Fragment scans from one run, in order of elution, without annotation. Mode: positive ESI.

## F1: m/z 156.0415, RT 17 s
83.060   47
93.045   23
94.046   21
95.058   31
110.071   1000
111.050   31
111.071   21
111.983   24
115.087   29
129.993   43
130.060   16
139.085   30
142.957   20
156.041   817

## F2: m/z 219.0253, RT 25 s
85.026   1000
98.976   820
126.019   160
131.000   167
135.000   180
141.011   187
142.954   140
148.979   160
153.031   153
155.037   187
158.992   253
160.981   200
174.984   147
181.982   147
184.974   147
190.087   167
191.019   147
191.034   173
192.978   353
195.017   407
201.081   200
215.940   213

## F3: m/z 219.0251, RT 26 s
85.027   563
87.030   172
98.975   404
100.987   212
104.070   219
116.984   298
117.993   292
125.018   159
132.043   192
133.059   219
142.043   166
144.102   179
157.078   172
157.983   245
158.063   205
158.997   682
159.069   477
161.061   172
177.006   1000
185.054   245
195.003   172
197.008   179

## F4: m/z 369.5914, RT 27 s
84.043   215
104.053   124
123.054   116
130.045   142
132.102   389
136.059   178
143.008   109
145.047   109
154.017   113
158.995   153
189.198   116
203.056   149
235.028   120
245.078   109
253.011   175
267.002   113
300.000   215
307.083   1000
308.089   116
332.101   175
347.238   113
355.075   185

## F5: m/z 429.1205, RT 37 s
84.045   137
113.035   37
123.055   50
130.048   205
136.062   113
141.996   32
162.023   42
177.034   74
179.049   97
182.081   29
188.018   31
199.066   48
209.002   40
225.007   36
231.039   69
244.045   34
307.083   1000
308.087   131
310.094   38
326.058   88
355.069   111
403.382   32

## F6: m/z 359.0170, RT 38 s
94.934   78
95.119   123
107.035   115
123.056   1000
124.058   141
136.061   100
143.125   126
145.049   93
153.039   112
163.077   97
167.992   78
184.962   86
205.013   138
216.899   93
223.980   82
240.996   126
253.009   104
268.988   112
298.987   89
317.001   416
321.046   86
357.244   86

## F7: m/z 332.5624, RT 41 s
84.038   72
97.027   94
123.054   745
124.057   158
129.076   68
130.047   94
136.061   1000
137.065   146
143.052   62
153.068   70
155.976   105
194.966   101
218.955   74
232.064   64
232.081   84
233.058   66
258.984   170
265.005   101
270.018   78
281.100   78
321.049   62
325.041   66

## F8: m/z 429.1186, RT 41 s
81.958   96
84.042   71
110.057   118
116.063   69
130.052   91
131.045   69
177.034   81
204.048   74
231.043   204
233.034   96
235.016   88
266.015   88
302.997   71
307.083   1000
308.090   98
323.063   79
327.057   86
355.068   120
358.352   79
360.407   91
385.064   111
410.084   74

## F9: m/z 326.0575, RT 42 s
121.986   76
130.049   101
136.062   119
137.018   55
137.046   76
173.002   74
181.061   138
183.009   99
185.037   59
191.008   55
210.060   55
229.049   59
236.050   55
243.995   61
255.020   74
268.108   114
268.992   53
277.002   56
288.065   85
318.046   125
324.108   73
326.056   1000

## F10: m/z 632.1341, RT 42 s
177.033   117
185.036   172
193.029   185
231.045   406
237.013   123
288.060   221
312.048   278
346.035   199
355.074   253
363.038   172
364.049   172
377.056   169
378.037   158
396.020   191
409.085   114
484.126   226
485.121   226
522.060   223
538.128   240
613.160   1000
614.160   463
615.148   188

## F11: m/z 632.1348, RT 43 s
177.033   101
179.042   154
209.005   114
231.045   347
235.028   96
265.030   106
286.077   88
288.061   95
312.048   88
344.028   99
355.075   206
356.077   93
362.037   133
363.041   90
409.074   93
449.089   91
484.114   116
506.095   118
538.136   86
613.160   1000
614.167   181
615.165   109

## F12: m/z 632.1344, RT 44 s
177.033   188
231.043   341
232.048   56
233.000   62
235.023   73
288.061   114
312.045   148
330.064   64
344.022   199
346.032   61
355.076   197
362.035   162
378.011   80
484.115   199
486.118   91
506.100   329
522.063   82
536.965   56
576.077   56
613.158   1000
614.162   215
615.158   95

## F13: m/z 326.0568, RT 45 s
76.039   71
174.988   53
181.061   90
193.030   87
204.978   58
211.030   48
211.067   123
223.210   48
235.007   58
240.075   61
249.019   47
257.076   103
268.096   65
276.066   59
281.040   67
295.022   84
297.064   50
298.052   62
300.031   61
301.016   74
318.046   69
326.056   1000

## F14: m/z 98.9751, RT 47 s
98.946   25
98.974   1000

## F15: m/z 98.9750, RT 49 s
80.972   50
98.976   1000

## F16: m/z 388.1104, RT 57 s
84.044   34
85.029   27
127.038   37
130.051   172
134.028   43
136.062   86
137.067   29
177.033   45
231.046   76
235.020   28
243.042   48
256.082   41
307.081   50
342.087   30
346.089   171
361.097   53
370.100   435
371.099   67
379.105   1000
380.104   195
386.129   64
388.110   116

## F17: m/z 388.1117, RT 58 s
84.043   68
127.040   50
130.048   196
131.050   40
136.063   94
164.069   39
177.035   76
179.049   40
208.059   144
231.045   82
235.023   47
243.043   78
307.085   48
346.089   194
347.094   57
361.098   42
370.100   608
371.100   114
379.106   1000
380.105   167
386.128   39
388.108   53

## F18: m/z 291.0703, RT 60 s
128.024   64
136.070   85
143.050   61
159.028   763
169.045   75
188.866   81
188.999   220
191.975   68
204.066   92
218.980   112
223.119   98
226.105   98
229.989   71
230.038   119
231.086   75
246.051   112
247.070   92
249.027   115
276.076   132
289.090   102
289.127   68
291.067   1000

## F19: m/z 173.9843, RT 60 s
81.075   116
84.961   66
97.042   94
100.991   172
111.978   66
114.945   66
116.969   72
121.008   106
126.975   109
128.986   312
132.957   634
133.955   166
140.960   81
142.952   206
146.997   175
150.973   112
154.976   59
155.975   700
156.978   162
158.935   81
164.999   56
173.984   1000

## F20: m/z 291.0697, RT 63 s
97.028   94
153.034   89
153.982   109
155.109   62
159.030   1000
160.030   189
161.037   106
169.138   59
176.962   71
177.036   112
188.988   71
189.011   77
207.027   218
233.034   77
233.980   106
249.025   68
268.007   80
272.127   100
275.167   62
276.055   68
289.083   80
291.072   546

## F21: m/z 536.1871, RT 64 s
136.061   478
137.046   958
138.046   53
159.023   28
180.891   23
235.011   29
268.104   1000
269.103   264
277.906   24
309.385   28
324.055   23
342.835   26
436.408   23
453.523   31
465.539   27
467.049   28
472.113   27
474.529   20
476.120   21
477.237   24
492.928   34
523.266   22

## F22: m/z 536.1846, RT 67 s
119.038   37
134.132   16
136.062   521
137.045   1000
138.047   69
192.986   12
208.856   12
268.105   892
269.088   324
270.106   52
291.088   18
308.074   13
309.928   14
390.963   11
437.008   19
460.099   11
462.992   11
463.509   13
489.053   10

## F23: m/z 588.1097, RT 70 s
119.034   50
136.061   947
137.065   91
232.087   81
248.082   30
250.092   37
276.821   31
291.070   37
317.948   33
348.069   237
350.079   30
427.866   35
428.038   423
429.056   37
440.032   33
490.912   30
497.473   38
524.056   165
525.048   51
542.068   176
543.087   44
588.115   1000

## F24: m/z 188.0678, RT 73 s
86.094   120
86.951   111
98.958   68
98.977   235
102.970   103
113.966   94
116.985   632
118.863   73
124.023   73
130.087   98
140.966   128
141.958   205
142.999   111
143.116   380
146.993   94
153.050   124
158.008   115
158.976   77
159.967   158
161.011   124
164.025   137
188.069   1000

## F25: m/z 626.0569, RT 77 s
136.062   332
136.928   134
143.052   99
216.899   320
232.962   105
250.967   102
271.991   256
288.919   160
297.000   172
376.968   141
379.997   112
386.012   105
404.028   435
413.921   131
422.051   147
423.051   102
472.988   105
483.989   259
491.003   125
535.410   109
623.002   147
626.058   1000

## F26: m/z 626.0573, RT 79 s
136.061   330
136.933   141
154.943   130
216.894   98
227.933   109
238.820   96
250.966   106
270.928   106
271.981   144
376.973   229
386.018   93
394.990   106
404.027   253
412.975   88
421.788   90
441.531   112
465.983   231
497.347   98
536.020   101
562.030   120
584.999   98
626.054   1000

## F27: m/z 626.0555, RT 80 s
178.074   158
232.956   99
234.912   180
242.026   90
271.982   102
289.934   102
322.390   93
324.897   102
348.076   99
358.952   96
386.016   211
404.023   111
413.486   84
422.029   177
432.922   84
435.992   115
450.022   84
465.977   111
502.002   96
573.533   90
623.031   260
626.060   1000

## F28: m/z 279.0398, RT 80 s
98.975   781
116.989   152
132.960   130
146.013   103
153.861   156
158.018   147
158.960   143
158.996   1000
176.986   116
177.008   603
179.085   147
195.017   232
196.007   116
197.010   116
207.015   326
219.020   152
219.037   143
220.000   147
232.985   112
237.027   415
254.977   116
277.224   210

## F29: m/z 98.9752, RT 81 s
98.975   1000

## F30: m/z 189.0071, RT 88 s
86.093   180
98.975   1000
100.992   127
116.984   198
119.001   106
128.986   520
129.957   117
132.101   173
134.991   99
142.971   131
143.000   244
144.954   95
145.980   120
146.990   353
151.039   88
156.108   141
159.972   117
161.003   95
173.082   99
178.971   106
179.020   177
189.008   686

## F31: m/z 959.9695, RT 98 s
210.047   107
221.059   125
385.787   97
445.942   111
473.471   102
480.086   148
511.380   199
534.965   116
535.387   116
561.002   171
567.923   125
573.842   107
676.946   102
683.891   107
738.997   102
742.953   120
743.868   144
760.379   111
801.553   139
822.299   97
862.882   139
959.968   1000

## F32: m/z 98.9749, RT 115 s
98.975   1000

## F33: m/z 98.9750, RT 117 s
98.975   1000

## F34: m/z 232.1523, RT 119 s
84.983   125
114.966   120
116.961   125
130.962   125
132.957   305
139.999   135
141.000   150
143.998   115
150.961   145
161.015   195
170.911   150
172.011   135
172.975   480
176.966   115
189.008   325
190.982   135
191.977   210
192.948   265
196.106   115
207.017   150
212.930   140
232.155   1000

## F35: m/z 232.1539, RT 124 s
84.960   119
85.026   279
85.891   164
87.080   151
98.975   114
100.966   110
128.984   132
142.996   119
148.971   142
149.963   119
157.984   100
160.986   110
162.008   142
171.114   105
173.048   110
173.947   110
191.967   201
192.977   146
207.017   132
208.971   119
211.022   210
232.152   1000

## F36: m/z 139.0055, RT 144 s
78.985   88
79.021   77
96.076   99
96.939   103
97.989   151
98.975   419
102.963   92
110.020   55
111.968   81
116.985   500
120.996   118
128.024   110
139.007   1000

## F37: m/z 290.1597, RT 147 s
97.989   112
132.956   98
146.975   94
149.938   89
153.016   80
158.973   103
159.093   98
161.015   98
165.013   89
189.002   174
190.984   116
202.948   98
225.030   143
228.010   147
228.930   134
243.983   156
245.946   143
261.005   89
262.060   134
266.132   156
273.236   152
290.159   1000

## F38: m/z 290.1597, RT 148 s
111.044   96
116.987   96
121.012   133
146.975   92
160.988   96
178.933   128
187.027   106
190.010   119
190.978   128
201.013   147
207.018   174
218.874   101
233.946   106
242.918   151
243.026   115
243.108   220
243.987   115
245.894   128
249.116   115
256.023   106
264.905   96
290.162   1000

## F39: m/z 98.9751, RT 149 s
98.582   12
98.975   1000
99.071   15

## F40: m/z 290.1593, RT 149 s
85.028   183
87.046   90
142.946   86
159.021   104
176.954   108
189.012   205
190.015   108
203.990   94
207.018   119
208.029   122
210.946   83
213.077   291
221.040   90
229.016   86
231.089   79
238.886   90
247.014   119
249.083   119
263.077   86
267.046   126
288.210   101
290.159   1000

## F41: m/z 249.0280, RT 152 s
98.978   306
109.988   102
120.036   98
128.984   264
133.105   113
134.998   102
136.061   528
142.998   162
162.969   155
174.979   94
189.009   340
189.039   91
191.027   189
201.995   128
204.980   94
206.010   140
207.015   1000
213.149   117
224.003   94
226.017   121
230.139   98
230.940   98

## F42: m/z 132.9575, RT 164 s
86.094   267
123.961   60
132.958   1000

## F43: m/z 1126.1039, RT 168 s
135.004   39
188.069   1000
203.045   44
205.096   980
206.097   98
206.993   52
207.105   93
321.912   54
431.954   44
655.934   58
657.901   46
671.021   41
837.777   48
866.662   37
922.005   506
922.737   58
923.023   133
929.345   52
943.978   83
944.014   91
1033.907   41
1083.980   60

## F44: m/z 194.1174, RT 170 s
98.973   157
114.949   83
121.028   88
129.985   83
132.956   323
135.000   120
135.042   194
145.907   78
149.020   97
153.980   101
156.962   120
158.997   253
163.064   111
169.926   92
172.002   217
172.940   134
174.983   267
177.006   111
177.157   83
188.015   147
188.980   106
194.120   1000

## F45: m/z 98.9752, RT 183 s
77.999   81
79.018   85
82.994   83
87.003   251
93.001   100
96.009   83
96.999   88
98.974   1000

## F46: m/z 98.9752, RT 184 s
87.007   50
98.974   1000

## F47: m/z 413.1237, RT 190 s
84.043   79
97.036   91
122.026   66
130.049   71
136.062   1000
137.068   118
162.026   165
179.048   71
227.993   74
234.085   103
248.081   69
262.060   76
262.934   76
268.116   86
269.109   81
277.086   66
294.992   71
320.095   106
352.193   74
397.109   84
397.211   79
411.191   81

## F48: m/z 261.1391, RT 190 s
86.094   244
98.973   345
113.060   101
116.025   132
116.988   93
140.001   116
143.019   109
158.996   911
160.062   128
175.970   101
177.007   1000
191.068   112
195.017   508
200.025   140
205.064   105
210.762   136
219.028   124
223.047   101
232.997   112
237.029   151
244.116   124
261.138   918

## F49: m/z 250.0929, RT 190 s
98.974   97
116.984   103
136.062   820
137.069   143
146.063   117
149.115   80
161.007   87
161.049   73
165.007   90
168.927   90
180.975   90
183.021   73
189.005   150
191.019   77
201.975   80
203.941   110
207.014   540
208.019   123
221.055   73
247.108   77
248.095   177
250.092   1000

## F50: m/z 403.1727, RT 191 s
123.968   136
134.097   675
143.029   114
151.121   162
185.050   180
197.127   1000
198.130   254
199.078   140
229.115   211
238.998   123
239.135   118
239.228   132
241.115   526
242.122   123
312.058   145
323.085   140
363.185   145
372.785   211
375.108   145
377.249   145
392.098   118
403.171   386

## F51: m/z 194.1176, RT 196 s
99.989   90
102.058   68
135.043   265
136.045   75
136.064   108
142.965   72
150.965   133
153.013   129
153.978   168
154.979   79
155.976   90
169.949   86
171.972   82
171.989   115
173.982   93
174.028   108
174.104   61
174.988   100
175.112   111
188.953   61
194.119   1000

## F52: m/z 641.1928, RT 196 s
130.049   53
159.077   45
172.073   33
177.031   152
179.048   85
181.061   43
185.034   94
199.070   82
205.063   84
211.017   36
231.044   487
235.024   74
383.105   272
384.106   49
385.106   55
409.095   65
437.114   60
438.126   34
512.151   153
513.157   42
538.130   126
641.191   1000

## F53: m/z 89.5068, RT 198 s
76.999   86
78.000   181
82.003   163
82.991   32
86.006   112
86.112   80
87.004   1000

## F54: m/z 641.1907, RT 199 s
155.088   135
169.096   76
169.976   120
179.049   182
185.037   141
189.000   157
211.144   97
231.043   248
289.026   82
306.823   97
318.302   126
337.983   88
383.108   362
410.999   88
449.078   107
471.880   79
511.738   82
512.150   239
538.130   94
591.692   79
639.304   79
641.191   1000

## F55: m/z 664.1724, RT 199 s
142.085   33
177.034   114
231.043   24
259.116   53
261.125   45
293.098   80
294.107   24
308.084   26
325.104   23
357.081   23
437.156   110
438.153   24
439.153   27
491.158   50
497.420   24
535.135   47
548.346   26
566.193   255
567.193   76
568.194   37
661.227   24
664.171   1000

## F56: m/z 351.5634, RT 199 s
136.932   349
162.100   264
195.017   406
204.021   302
204.068   1000
206.066   255
214.004   264
221.027   283
232.070   274
233.059   302
265.096   528
267.028   434
268.987   340
287.041   547
308.874   330
311.053   396
320.061   283
321.066   330
324.716   311
330.060   264
331.055   406
335.416   302

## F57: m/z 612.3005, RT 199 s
126.053   47
127.088   66
136.062   79
155.081   294
167.082   50
171.110   121
185.075   72
239.023   61
260.120   247
297.130   56
335.175   126
353.179   107
355.202   56
361.172   50
405.694   63
450.236   66
458.216   58
467.002   57
516.593   58
525.443   47
610.287   130
612.303   1000

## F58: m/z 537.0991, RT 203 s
136.062   1000
137.064   175
155.078   61
159.059   121
177.035   103
179.044   55
184.098   82
231.041   58
293.097   113
294.102   56
330.070   57
335.083   103
410.022   63
428.039   453
437.148   210
438.159   59
464.126   142
508.001   571
509.001   130
535.062   81
535.564   76
537.103   774

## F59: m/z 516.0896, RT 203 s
97.030   237
124.060   140
136.061   1000
137.067   385
146.103   115
167.017   122
172.036   130
173.046   166
206.120   173
222.056   130
246.986   205
312.034   119
373.453   115
397.059   133
412.999   115
428.218   122
429.028   320
430.864   133
470.031   112
502.070   133
511.703   137
516.092   673

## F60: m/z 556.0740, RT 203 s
133.052   41
136.060   631
137.071   50
145.059   50
234.905   67
248.060   85
308.085   87
312.047   43
313.898   67
330.067   95
362.056   38
410.025   95
411.014   47
428.036   84
429.029   58
434.105   37
451.176   41
491.547   87
492.046   37
492.553   40
494.951   49
556.073   1000

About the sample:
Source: Mus musculus
Instrument: maXis
Project: CalTech murine model autism study
Accession: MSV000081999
